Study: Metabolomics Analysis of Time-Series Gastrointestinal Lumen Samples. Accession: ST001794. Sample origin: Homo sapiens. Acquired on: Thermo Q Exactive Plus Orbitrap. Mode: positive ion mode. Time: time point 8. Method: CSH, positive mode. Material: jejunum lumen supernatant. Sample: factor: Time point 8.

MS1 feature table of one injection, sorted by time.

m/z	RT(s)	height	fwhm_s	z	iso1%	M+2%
481.2555	210	6.4e5	3	-	-	-
209.0815	210	5.8e5	2	-	-	-
454.2946	210	5.6e5	3	-	-	-
191.0709	210	5.4e5	2	-	-	-
819.5214	210	4.2e5	2	-	-	-
123.0991	210	3.2e5	4	-	-	-
123.1018	210	2.5e5	3	-	-	-
142.9968	210	3.2e5	51	-	-	-
549.2434	211	2.8e5	2	-	-	-
200.8833	211	1.8e5	2	-	-	-
783.5776	212	2.9e5	2	-	-	-
214.1131	212	1.7e5	6	-	-	-
388.3436	212	1.1e6	3	1	20	-
472.4378	212	5.5e5	2	1	33	-
444.4064	212	1.7e5	2	-	-	-
458.4221	213	6.9e5	2	1	34	-
394.3034	213	3.6e5	2	-	-	-
196.1599	213	1.6e5	22	-	-	-
405.3856	214	6.0e5	2	1	31	-
461.4483	214	4.8e5	2	-	-	-
447.4325	214	6.6e5	2	1	30	-
658.4442	214	2.2e5	3	-	-	-
395.3147	215	1.9e5	2	-	-	-
490.4272	216	1.9e5	3	1	42	-
214.1141	216	1.8e5	5	-	-	-
420.8867	216	2.1e5	12	-	-	-
214.0307	217	5.5e5	4	-	-	-
288.9232	217	4.4e5	14	-	-	-
488.4484	217	3.4e5	3	1	35	-
430.9153	217	3.3e5	14	-	-	-
356.9108	217	2.3e5	11	-	-	-
352.8991	217	1.9e5	12	-	-	-
504.4430	217	1.8e5	3	-	-	-
481.3669	218	2.5e5	4	-	-	-
466.3766	218	1.7e5	3	-	-	-
441.3745	218	1.7e5	2	-	-	-
558.4390	218	3.0e5	4	-	-	-
538.3887	219	1.8e5	3	-	-	-
563.3941	220	4.0e5	4	-	-	-
362.9277	220	3.4e5	12	-	-	-
